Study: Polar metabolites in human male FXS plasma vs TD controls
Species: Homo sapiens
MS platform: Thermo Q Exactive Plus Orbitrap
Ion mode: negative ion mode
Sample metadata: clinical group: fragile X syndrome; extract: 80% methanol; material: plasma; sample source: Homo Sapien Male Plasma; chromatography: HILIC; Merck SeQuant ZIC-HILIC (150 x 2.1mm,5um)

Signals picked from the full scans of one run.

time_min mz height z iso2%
9.46 78.966 4.0e5 - -
9.46 124.050 3.6e5 - -
9.46 162.066 3.5e5 - -
9.46 160.051 3.1e5 - -
9.46 144.056 3.1e5 - -
9.46 177.077 3.0e5 - -
9.46 146.071 2.8e5 - -
9.46 119.024 2.8e5 - -
9.46 116.024 2.5e5 - -
9.46 184.062 2.5e5 - -
9.46 133.040 2.5e5 - -
9.46 196.062 2.0e5 - -
9.46 135.055 1.9e5 - -
9.46 150.030 1.9e5 - -
9.46 174.066 1.7e5 - -
9.46 188.057 1.7e5 - -
9.46 212.094 1.7e5 - -
9.46 135.030 1.7e5 - -
9.46 158.035 1.6e5 - -
9.46 89.013 1.6e5 - -
9.46 97.039 1.6e5 - -
9.46 200.093 1.5e5 - -
9.46 191.057 1.5e5 - -
9.46 161.082 1.5e5 - -
9.46 160.062 1.4e5 - -
9.46 176.057 1.4e5 - -
9.46 119.060 1.4e5 - -
9.46 96.055 1.4e5 - -
9.46 205.073 1.3e5 - -
9.46 162.077 1.2e5 - -
9.46 182.046 1.0e5 - -
9.46 142.040 1.0e5 - -
9.46 240.089 1.0e5 - -
9.46 132.019 1.0e5 - -
9.46 110.043 1.0e5 - -
9.46 170.046 9.6e4 - -
9.46 230.068 8.5e4 - -
9.46 279.072 7.5e4 1 -
9.46 267.100 6.8e4 - -
9.49 103.002 3.8e5 - -
9.49 134.959 8.4e4 - -
9.49 165.066 6.9e4 - -
9.49 148.014 6.3e4 - -
9.51 120.056 7.4e5 - -
9.51 133.051 6.9e5 - -
9.51 155.946 6.6e5 1 -
9.51 198.078 3.2e5 - -
9.51 214.073 2.6e5 - -
9.51 210.078 2.5e5 - -
9.51 174.961 2.5e5 - -
9.51 201.078 2.3e5 - -
9.51 213.089 2.3e5 - -
9.51 156.056 1.7e5 - -
9.51 185.082 1.6e5 - -
9.51 211.073 1.4e5 - -
9.51 200.057 1.4e5 - -
9.51 135.970 1.3e5 - -
9.51 199.062 1.2e5 - -
9.51 243.100 1.1e5 - -
9.51 239.105 1.1e5 - -
9.51 176.046 1.0e5 - -
9.51 134.972 9.9e4 - -
9.51 165.077 9.5e4 - -
9.51 172.964 8.8e4 - -
9.51 227.104 8.4e4 - -
9.51 244.084 7.6e4 - -
9.51 269.116 6.8e4 - -
9.51 282.111 6.4e4 - -
9.51 234.933 6.3e4 - -
9.54 164.082 1.2e5 - -
9.54 177.041 7.6e4 - -
9.56 156.943 4.3e5 - -
9.56 234.921 3.7e5 - -
9.56 194.939 2.6e5 - -
9.56 94.976 1.9e5 - -
9.56 110.975 1.5e5 - -
9.56 135.030 1.1e5 - -
9.56 287.912 7.2e4 - -
9.59 94.991 1.2e5 - -
9.59 180.033 7.5e4 - -
9.59 126.027 7.0e4 - -
9.61 175.024 6.7e4 - -
9.63 163.024 2.6e5 - -
9.63 94.976 1.9e5 - -
9.63 118.003 9.2e4 - -
9.63 142.980 7.0e4 - -
9.63 157.061 6.6e4 - -
9.64 236.988 1.3e5 - -
9.66 122.035 7.6e5 - -
9.66 92.024 7.0e5 - -
9.66 136.051 6.3e5 - -
9.66 93.033 5.8e5 - -
9.66 233.924 5.1e5 - -
9.66 186.078 5.0e5 - -
9.66 108.019 4.3e5 - -
9.66 107.024 4.2e5 - -
9.66 172.062 3.6e5 - -
9.66 189.077 3.5e5 - -
9.66 107.043 3.4e5 - -
9.66 221.012 3.0e5 1 -
9.66 149.046 2.9e5 - -
9.66 158.046 2.4e5 - -
9.66 164.046 1.8e5 - -
9.66 183.067 1.8e5 - -
9.66 108.055 1.7e5 - -
9.66 154.061 1.5e5 - -
9.66 94.003 1.5e5 - -
9.66 134.071 1.5e5 - -
9.66 123.019 1.4e5 - -
9.66 138.030 1.4e5 - -
9.66 166.061 1.4e5 - -
9.66 146.054 1.3e5 - -
9.66 72.992 1.3e5 - -
9.66 151.061 1.2e5 - -
9.66 169.051 1.2e5 - -
9.66 119.060 1.2e5 - -
9.66 203.093 1.2e5 - -
9.66 232.084 1.0e5 - -
9.66 230.104 1.0e5 - -
9.66 172.951 9.6e4 - -
9.66 243.062 9.4e4 - -
9.66 213.078 9.4e4 - -
9.66 205.072 9.3e4 - -
9.66 165.077 9.0e4 - -
9.66 313.931 8.7e4 - -
9.66 217.072 8.1e4 - -
9.66 94.040 7.3e4 - -
9.66 147.055 6.9e4 - -
9.66 202.035 6.7e4 - -
9.68 192.087 7.5e5 - -
9.68 165.018 1.8e5 - -
9.68 215.032 1.1e5 - -
9.68 118.050 1.0e5 - -
9.68 201.037 8.2e4 - -
9.71 370.869 3.8e5 1 -
9.71 176.001 2.7e5 - -
9.71 230.997 6.9e4 - -
9.71 401.070 7.8e4 1 -
9.73 78.958 3.7e5 - -
9.73 311.902 2.3e5 - -
9.73 152.045 1.5e5 - -
9.73 364.889 8.7e4 - -
9.73 100.003 7.8e4 - -
9.73 185.046 7.6e4 - -
9.73 164.071 7.0e4 - -
9.75 293.891 3.5e5 - -
9.75 312.899 1.5e5 - -
9.75 204.089 9.6e4 - -
9.75 217.072 8.4e4 - -
9.75 430.836 7.7e4 - -
9.75 187.097 6.5e4 - -
9.76 294.888 2.3e5 - -
9.78 75.007 5.8e5 - -
9.78 94.992 1.4e5 - -
9.78 117.055 7.0e4 - -
9.78 372.866 7.0e4 - -
9.78 185.154 6.7e4 - -
9.78 352.858 6.5e4 - -
9.78 136.990 6.4e4 - -
9.80 182.996 1.8e5 - -
9.80 261.007 1.2e5 - -
9.80 224.971 8.9e4 - -
9.80 126.055 8.0e4 - -
9.80 238.108 7.3e4 - -
9.80 140.034 6.6e4 - -
9.83 248.080 9.6e4 - -
9.83 193.090 6.8e4 - -
9.85 161.008 1.8e5 - -
9.87 96.968 7.0e5 - -
9.87 91.029 6.9e5 - -
9.87 133.051 4.9e5 - -
9.87 78.958 4.6e5 - -
9.87 139.006 2.4e5 - -
9.87 238.128 1.2e5 - -
9.87 122.975 1.2e5 - -
9.87 166.017 1.1e5 - -
9.87 232.084 7.4e4 - -
9.87 88.987 7.3e4 - -
9.88 326.188 1.5e5 - -
9.90 137.939 2.6e5 - -
9.90 94.983 1.8e5 - -
9.90 142.980 1.0e5 - -
9.90 95.012 7.1e4 - -
9.90 433.011 1.6e5 1 -
9.92 75.007 6.7e5 - -
9.92 152.985 3.4e5 - -
9.92 315.061 1.4e5 - -
9.92 192.981 1.4e5 - -
9.93 325.184 8.0e5 - -
9.93 485.134 1.1e5 - -
9.93 310.989 8.2e4 - -
9.93 340.203 7.4e4 - -
9.95 135.944 6.7e5 - -
9.95 105.018 5.5e5 - -
9.95 174.946 4.2e5 - -
9.95 205.010 1.5e5 - -
9.95 411.090 1.4e5 - -
9.95 312.891 1.3e5 - -
9.95 499.150 1.1e5 1 -
9.95 172.951 9.5e4 - -
